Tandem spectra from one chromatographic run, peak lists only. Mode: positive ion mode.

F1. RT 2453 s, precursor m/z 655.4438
137.059	9
257.041	10
306.871	13
325.210	100
326.216	14
518.275	10
652.428	14
653.396	12
653.476	60
655.437	72

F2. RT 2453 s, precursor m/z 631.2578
304.259	64
304.302	39
353.268	100
354.263	62
627.999	38
628.470	43
628.500	42
629.392	42
629.435	93
629.505	40

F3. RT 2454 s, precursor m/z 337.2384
152.998	20
164.109	11
188.109	15
228.060	13
273.857	13
283.104	12
321.212	14
335.053	11
335.218	15
337.236	100

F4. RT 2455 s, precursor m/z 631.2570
241.205	28
305.260	32
308.196	27
320.215	27
353.268	100
537.221	38
555.268	32
629.387	35
629.440	73
629.591	41

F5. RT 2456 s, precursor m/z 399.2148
137.080	10
150.063	11
156.141	10
206.172	14
210.106	9
242.114	9
243.130	11
380.302	9
396.294	11
399.210	100

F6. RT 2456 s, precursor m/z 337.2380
135.106	14
137.054	17
164.076	13
206.198	15
237.114	17
252.947	16
265.256	12
335.169	14
335.252	51
337.234	100

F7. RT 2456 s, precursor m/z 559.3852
137.059	22
146.127	20
202.122	24
216.160	22
283.107	20
391.258	20
517.410	21
556.402	20
557.373	30
559.384	100

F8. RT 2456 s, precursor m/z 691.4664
148.004	17
239.232	22
490.331	16
687.483	16
688.395	20
688.492	26
689.440	28
689.491	30
689.523	30
691.460	100

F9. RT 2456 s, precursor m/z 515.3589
147.066	17
201.111	16
202.115	30
352.207	18
477.403	18
511.784	16
512.383	20
513.344	32
513.421	21
515.355	100

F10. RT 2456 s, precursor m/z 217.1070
161.108	15
171.097	17
194.998	13
200.103	14
215.021	17
215.164	13
217.107	100

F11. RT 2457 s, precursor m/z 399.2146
95.036	6
115.049	6
123.038	6
242.123	6
312.298	7
379.308	6
380.317	6
383.345	9
397.307	7
399.212	100

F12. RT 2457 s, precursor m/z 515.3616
146.122	27
216.141	24
218.154	24
252.141	26
317.210	27
401.343	24
497.351	38
512.391	45
513.306	42
515.356	100

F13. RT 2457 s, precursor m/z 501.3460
108.079	45
109.068	61
137.075	45
140.963	47
239.127	55
287.997	56
301.183	47
389.348	55
498.370	49
499.365	100

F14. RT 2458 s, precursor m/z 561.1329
130.160	8
195.237	8
237.132	7
248.139	9
416.188	8
439.338	7
559.133	100
559.253	7
559.385	63
561.134	43

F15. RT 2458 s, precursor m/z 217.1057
105.044	20
161.083	16
164.986	7
174.094	23
181.083	5
217.104	100

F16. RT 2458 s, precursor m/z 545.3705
69.100	20
137.059	100
209.052	19
234.156	21
261.222	21
302.718	26
318.281	19
417.371	59
543.515	21
545.368	84

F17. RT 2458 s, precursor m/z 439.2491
133.104	45
135.045	46
135.117	41
163.127	44
232.139	45
301.107	44
408.298	41
437.262	47
437.273	39
439.251	100

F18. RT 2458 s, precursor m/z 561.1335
133.102	6
284.229	6
307.258	6
332.216	6
524.998	6
558.426	9
559.130	100
559.384	39
559.445	9
561.134	28

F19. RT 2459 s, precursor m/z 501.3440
137.061	54
168.141	49
226.950	46
311.083	55
393.164	50
480.100	45
498.426	46
499.272	46
499.363	100
499.388	57

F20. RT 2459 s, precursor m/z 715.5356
333.200	29
385.176	32
432.767	31
456.307	30
475.948	28
648.575	46
713.445	35
713.486	31
713.563	39
715.528	100

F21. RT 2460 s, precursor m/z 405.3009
126.037	29
134.148	25
184.077	26
260.737	27
320.097	24
363.263	23
389.200	27
403.258	24
403.302	36
405.299	100

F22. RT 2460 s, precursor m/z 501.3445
127.901	41
147.115	19
184.072	20
354.275	19
389.342	22
411.322	20
499.287	37
499.330	23
499.391	30
501.343	100

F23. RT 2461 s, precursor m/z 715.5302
158.992	24
177.141	25
184.069	24
185.136	26
320.888	26
347.177	29
403.258	22
503.374	23
713.474	40
715.522	100

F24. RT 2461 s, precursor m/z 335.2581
170.998	17
223.283	19
257.264	19
274.134	20
302.086	19
318.669	18
333.199	22
333.280	19
333.329	32
335.257	100

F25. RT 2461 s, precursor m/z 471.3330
137.006	18
171.019	16
214.232	16
217.144	17
281.216	18
402.245	16
431.202	16
469.320	35
469.378	33
471.328	100

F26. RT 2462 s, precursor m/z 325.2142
173.096	30
181.161	40
188.102	60
202.120	31
215.129	57
256.165	33
286.747	38
311.217	33
323.143	38
325.217	100

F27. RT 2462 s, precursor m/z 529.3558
181.086	27
250.152	27
256.098	29
326.208	27
341.356	32
389.098	28
400.240	29
455.315	27
526.326	29
529.351	100

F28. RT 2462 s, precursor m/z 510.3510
200.112	19
201.115	28
202.121	36
203.122	19
216.139	61
218.152	24
339.199	17
494.360	17
496.338	26
510.348	100

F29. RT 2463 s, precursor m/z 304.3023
149.134	17
175.132	13
212.235	21
215.015	15
232.115	15
271.083	14
286.305	20
288.163	15
302.276	21
304.302	100

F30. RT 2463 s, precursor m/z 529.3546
138.051	21
204.232	26
232.128	21
280.260	21
298.264	21
403.242	30
514.334	42
526.321	28
527.325	25
529.352	100

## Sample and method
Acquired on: maXis
Study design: Mass spectrometry of mouse samples from a maternal immune stimulation model of autism. Samples cover feces, intestine, cecum, brain and serum, plus plant feed and control runs.
Sample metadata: run type: medium control; material: plant feed; dose: 8 mg per 100 uL
Project: Autism MIA mouse model 20140808
Keywords: proteomics
